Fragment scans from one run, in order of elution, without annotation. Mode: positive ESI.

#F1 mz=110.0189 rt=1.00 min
105.0130 / 26, 99.0098 / 9, 97.0266 / 8, 97.0076 / 11, 96.0079 / 100
95.0107 / 20, 90.9452 / 13, 88.0229 / 9, 87.0029 / 57, 86.0054 / 19

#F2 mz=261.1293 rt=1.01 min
261.1289 / 100, 255.9136 / 7, 238.0013 / 7, 236.9487 / 10, 231.8800 / 5
214.9282 / 5, 201.1618 / 5

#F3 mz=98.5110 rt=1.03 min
96.0083 / 100, 87.0008 / 28, 86.9532 / 9, 86.9258 / 10, 86.0089 / 18

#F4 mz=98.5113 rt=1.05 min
97.0103 / 27, 96.0971 / 11, 96.0574 / 13, 96.0079 / 100, 90.9457 / 17
88.0206 / 16, 87.0027 / 49, 81.0695 / 4, 74.9562 / 13

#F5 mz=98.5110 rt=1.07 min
96.0086 / 100, 95.9740 / 14, 95.0059 / 9, 90.9462 / 24, 87.0033 / 49

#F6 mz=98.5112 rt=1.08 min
96.0083 / 100, 90.9470 / 15, 88.0215 / 25, 87.9452 / 6, 87.0030 / 48
86.8901 / 11

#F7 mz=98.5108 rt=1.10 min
96.0091 / 100, 90.9309 / 8, 88.0236 / 20, 87.0044 / 85, 79.0135 / 10
77.9988 / 10

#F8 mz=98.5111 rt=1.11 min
96.0976 / 4, 96.0092 / 100, 95.0112 / 20, 90.9464 / 14, 88.0216 / 4
87.0026 / 76

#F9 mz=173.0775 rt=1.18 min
173.0782 / 100, 167.9728 / 8, 157.0923 / 8, 150.0138 / 49, 149.9376 / 20
148.9764 / 25, 143.9918 / 7, 126.9991 / 8, 90.9032 / 12, 79.0532 / 7

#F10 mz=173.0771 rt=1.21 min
173.0764 / 100, 167.9495 / 16, 162.0107 / 13, 154.9415 / 15, 150.0135 / 58
148.9772 / 23, 144.0933 / 10, 131.9877 / 18, 125.9581 / 10, 122.0132 / 10

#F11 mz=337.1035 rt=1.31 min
337.1056 / 100, 335.1547 / 13, 315.8992 / 16, 312.9470 / 12, 289.9254 / 18
242.9494 / 10, 194.9934 / 10, 189.9565 / 10, 105.0316 / 13, 95.0471 / 11

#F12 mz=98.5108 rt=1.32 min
96.0075 / 57, 95.9905 / 12, 90.9469 / 9, 87.0039 / 100

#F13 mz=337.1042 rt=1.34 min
337.1020 / 100, 308.9474 / 21, 295.2450 / 17, 294.9262 / 16, 277.2429 / 21
271.1111 / 16, 266.8538 / 14, 251.0799 / 13, 249.0297 / 14, 171.1335 / 21

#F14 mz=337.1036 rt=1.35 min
337.1008 / 100, 335.1712 / 12, 333.8941 / 11, 318.8198 / 12, 312.9249 / 11
309.1339 / 13, 292.0725 / 10, 291.2500 / 15, 278.2202 / 11, 173.1315 / 10

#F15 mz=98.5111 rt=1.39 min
97.0101 / 12, 96.0597 / 19, 96.0081 / 100, 87.0051 / 90, 86.0051 / 12
77.9975 / 19

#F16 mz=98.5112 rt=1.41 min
96.0081 / 100, 87.0034 / 49, 86.0057 / 14

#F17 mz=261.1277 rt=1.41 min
261.1302 / 100, 257.1515 / 6, 248.1849 / 7, 236.9451 / 6, 231.9243 / 6
224.8944 / 10, 215.9887 / 6, 206.1578 / 7, 163.0248 / 6, 114.9668 / 5

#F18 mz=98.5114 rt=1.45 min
96.0072 / 100, 88.0211 / 10, 87.0038 / 82, 86.0061 / 10, 74.9526 / 6

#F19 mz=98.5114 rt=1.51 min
96.8914 / 12, 96.0082 / 100, 90.9453 / 17, 87.1135 / 4, 87.0424 / 7
87.0024 / 49

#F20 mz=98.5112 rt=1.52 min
96.0090 / 100, 95.0091 / 5, 90.9449 / 13, 88.9503 / 3, 87.0022 / 19
86.0087 / 10

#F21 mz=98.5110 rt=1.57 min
96.0086 / 100, 94.9957 / 8, 90.9479 / 8, 87.0044 / 33

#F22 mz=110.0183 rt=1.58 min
110.0152 / 5, 106.0114 / 5, 105.0128 / 31, 104.0146 / 4, 99.9449 / 6
99.0099 / 5, 96.0085 / 100, 87.0039 / 45, 86.0064 / 7, 81.9348 / 4

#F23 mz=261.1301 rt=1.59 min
261.1292 / 100, 259.0305 / 11, 238.8852 / 8, 237.9336 / 8, 216.9261 / 13
206.9579 / 12, 203.9687 / 17, 203.1064 / 13, 187.9696 / 10, 93.0721 / 14

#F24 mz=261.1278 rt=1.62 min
261.1301 / 100, 255.9185 / 9, 254.9491 / 12, 218.9521 / 8, 203.0681 / 6
182.9406 / 7, 161.9613 / 7, 158.9061 / 8, 152.0222 / 9, 107.0691 / 6

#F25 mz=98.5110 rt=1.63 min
98.5115 / 13, 96.0071 / 100, 87.5041 / 7, 87.0042 / 34

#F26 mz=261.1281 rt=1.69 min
261.1274 / 100, 259.1171 / 6, 255.8104 / 5, 246.1414 / 7, 239.9967 / 13
238.9948 / 5, 237.0365 / 10, 204.9403 / 7, 199.9284 / 6, 101.0600 / 11

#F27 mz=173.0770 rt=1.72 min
173.0782 / 100, 168.0316 / 17, 167.9483 / 29, 150.0151 / 79, 149.9371 / 33
142.9656 / 24, 109.1059 / 17, 102.9686 / 26, 90.9021 / 13, 84.9585 / 24

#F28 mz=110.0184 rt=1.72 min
110.0191 / 4, 106.0164 / 11, 105.0154 / 8, 99.0134 / 7, 96.0077 / 100
87.0027 / 43, 86.0046 / 9

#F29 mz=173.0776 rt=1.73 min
173.0757 / 100, 168.9850 / 11, 167.9475 / 13, 160.0667 / 12, 153.9595 / 21
150.0127 / 23, 149.9419 / 14, 145.9939 / 12, 120.9790 / 14, 84.9602 / 18

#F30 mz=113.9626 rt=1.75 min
113.9634 / 75, 108.9582 / 63, 90.9466 / 100

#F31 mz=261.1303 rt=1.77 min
261.1276 / 100, 259.1100 / 5, 252.0051 / 3, 250.8864 / 6, 218.8583 / 9
209.0436 / 4, 204.1760 / 8, 171.9219 / 8, 170.9667 / 6, 169.9284 / 7

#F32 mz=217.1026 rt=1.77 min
217.1040 / 100, 201.0310 / 5, 194.9938 / 7, 193.9509 / 3, 188.9719 / 4
157.0775 / 3, 154.9864 / 2, 150.9407 / 4, 137.9773 / 2, 92.8983 / 2

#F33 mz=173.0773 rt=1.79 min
173.0768 / 100, 167.9596 / 20, 150.0099 / 34, 149.9395 / 20, 132.0067 / 19
127.9692 / 14, 122.0191 / 16, 96.9377 / 15, 84.9583 / 48, 81.0350 / 22

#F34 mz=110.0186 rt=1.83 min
108.0191 / 9, 105.0135 / 31, 101.0182 / 9, 99.0151 / 15, 97.0081 / 7
96.0086 / 100, 90.9443 / 10, 87.0024 / 41, 86.0057 / 9, 77.9985 / 7

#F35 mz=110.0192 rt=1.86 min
110.0192 / 12, 106.0176 / 31, 105.0161 / 56, 97.0263 / 19, 97.0081 / 27
96.0065 / 82, 90.9483 / 12, 87.0028 / 100, 86.0057 / 47, 79.0185 / 15

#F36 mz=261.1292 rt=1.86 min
261.1284 / 100, 257.8911 / 4, 256.9464 / 6, 249.9564 / 4, 247.0623 / 7
235.0656 / 7, 234.9248 / 8, 233.0674 / 15, 215.9715 / 7, 132.9050 / 3

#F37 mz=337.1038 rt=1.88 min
337.1031 / 100, 332.2286 / 8, 321.3678 / 8, 313.9271 / 9, 296.8431 / 8
271.0209 / 9, 240.8681 / 6, 237.1470 / 9, 186.8731 / 7, 147.9951 / 7

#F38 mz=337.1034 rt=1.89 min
337.1078 / 100, 335.3905 / 17, 335.1566 / 20, 333.1422 / 21, 313.8773 / 20
210.9553 / 15, 140.9937 / 16, 135.0048 / 14, 134.9895 / 15, 88.9509 / 13

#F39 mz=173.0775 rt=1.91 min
173.0746 / 100, 162.0037 / 23, 155.9762 / 8, 150.0144 / 11, 148.9727 / 9
131.9983 / 8, 122.0175 / 25, 120.9789 / 8, 90.8988 / 11, 84.9567 / 23

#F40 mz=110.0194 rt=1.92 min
106.0109 / 8, 105.0118 / 31, 99.9500 / 11, 96.0725 / 3, 96.0088 / 100
88.8611 / 4, 87.1094 / 10, 87.0015 / 15

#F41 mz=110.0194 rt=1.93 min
110.0215 / 13, 106.0107 / 9, 105.0118 / 21, 99.0114 / 21, 97.0133 / 21
96.0087 / 100, 88.0219 / 7, 87.0254 / 9, 87.0026 / 67, 82.0129 / 11

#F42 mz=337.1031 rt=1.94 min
337.1053 / 100, 335.1612 / 29, 316.8927 / 24, 315.3778 / 19, 309.9189 / 18
229.0560 / 19, 199.0054 / 18, 196.9863 / 18, 137.1322 / 16, 135.0042 / 16

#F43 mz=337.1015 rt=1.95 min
337.1028 / 100, 335.2366 / 14, 328.8737 / 8, 311.1636 / 8, 283.1013 / 7
277.1618 / 7, 274.9035 / 9, 274.0679 / 11, 269.8728 / 8, 213.0479 / 10

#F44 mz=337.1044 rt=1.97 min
337.1045 / 100, 335.1627 / 23, 331.2151 / 15, 317.3029 / 14, 311.2219 / 11
296.0947 / 13, 279.9063 / 13, 265.2487 / 13, 177.1097 / 14, 151.0197 / 11

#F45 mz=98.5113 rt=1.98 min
97.0066 / 13, 96.0090 / 100, 95.0113 / 12, 90.9464 / 15, 87.0039 / 32
86.0077 / 16

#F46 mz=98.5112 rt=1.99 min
96.0086 / 64, 95.0115 / 18, 88.0217 / 14, 88.0017 / 13, 87.0048 / 100

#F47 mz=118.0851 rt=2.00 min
118.0836 / 100, 103.9972 / 10, 76.9334 / 7

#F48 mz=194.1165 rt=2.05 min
194.1149 / 100, 167.0237 / 10, 166.9797 / 7, 164.9845 / 7, 155.9730 / 9
154.9003 / 11, 138.0618 / 9, 135.0451 / 47, 133.0784 / 17, 107.0475 / 14

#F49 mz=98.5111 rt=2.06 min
96.0654 / 9, 96.0088 / 100, 88.0218 / 9, 87.0052 / 19, 86.9807 / 5
80.9732 / 8

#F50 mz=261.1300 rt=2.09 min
261.1301 / 100, 259.1188 / 14, 257.0068 / 11, 238.1502 / 11, 225.0698 / 13
212.9303 / 6, 140.1081 / 8

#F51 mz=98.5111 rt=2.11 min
96.0086 / 100, 90.9464 / 12, 88.9484 / 12

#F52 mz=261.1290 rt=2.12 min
261.1283 / 100, 255.9326 / 20, 254.8932 / 9, 250.9179 / 16, 245.0732 / 15
232.1342 / 14, 182.9960 / 11, 154.9484 / 10, 153.0437 / 14

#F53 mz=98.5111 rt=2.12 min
96.0093 / 100, 95.0145 / 21, 90.9461 / 14, 88.0220 / 33, 87.0050 / 43
86.0035 / 13

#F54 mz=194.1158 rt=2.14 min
194.1153 / 100, 185.0168 / 6, 166.0314 / 6, 148.0035 / 8, 137.0526 / 6
136.9646 / 6, 135.0443 / 19, 124.9789 / 7, 107.0484 / 8, 89.0583 / 9

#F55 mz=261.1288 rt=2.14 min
261.1324 / 100, 218.9561 / 8, 218.8100 / 4, 214.9508 / 7, 213.8097 / 3
205.0662 / 10, 152.1506 / 7, 87.0772 / 7

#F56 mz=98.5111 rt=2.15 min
97.0087 / 7, 96.0097 / 100, 87.0018 / 61

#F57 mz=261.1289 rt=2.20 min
261.1283 / 100, 244.8644 / 5, 243.1910 / 10, 237.9697 / 4, 204.9464 / 6
195.0079 / 6, 190.9493 / 5, 187.0555 / 6, 185.0568 / 5, 150.9729 / 5

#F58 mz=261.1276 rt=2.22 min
261.1279 / 100, 254.9501 / 8, 237.9439 / 10, 214.9186 / 7, 187.0547 / 12
175.8933 / 4, 151.1070 / 10, 149.1265 / 11, 81.0699 / 7

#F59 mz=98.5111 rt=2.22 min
97.0077 / 16, 96.0100 / 100, 95.0104 / 16, 88.0028 / 34, 87.0029 / 91
86.8741 / 11

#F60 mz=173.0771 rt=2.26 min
173.0761 / 100, 168.0246 / 10, 155.9786 / 16, 150.0129 / 35, 149.9857 / 13
149.9406 / 20, 146.9135 / 10, 138.9951 / 12, 125.9845 / 11, 122.0168 / 16

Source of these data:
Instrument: maXis
This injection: run type: blank; method: RP C18 LC-MS/MS positive, maXis qTOF
Dataset: AMG 500 antibiotics 09222016
Tags: Fecal, American Gut, antibiotic
Accession: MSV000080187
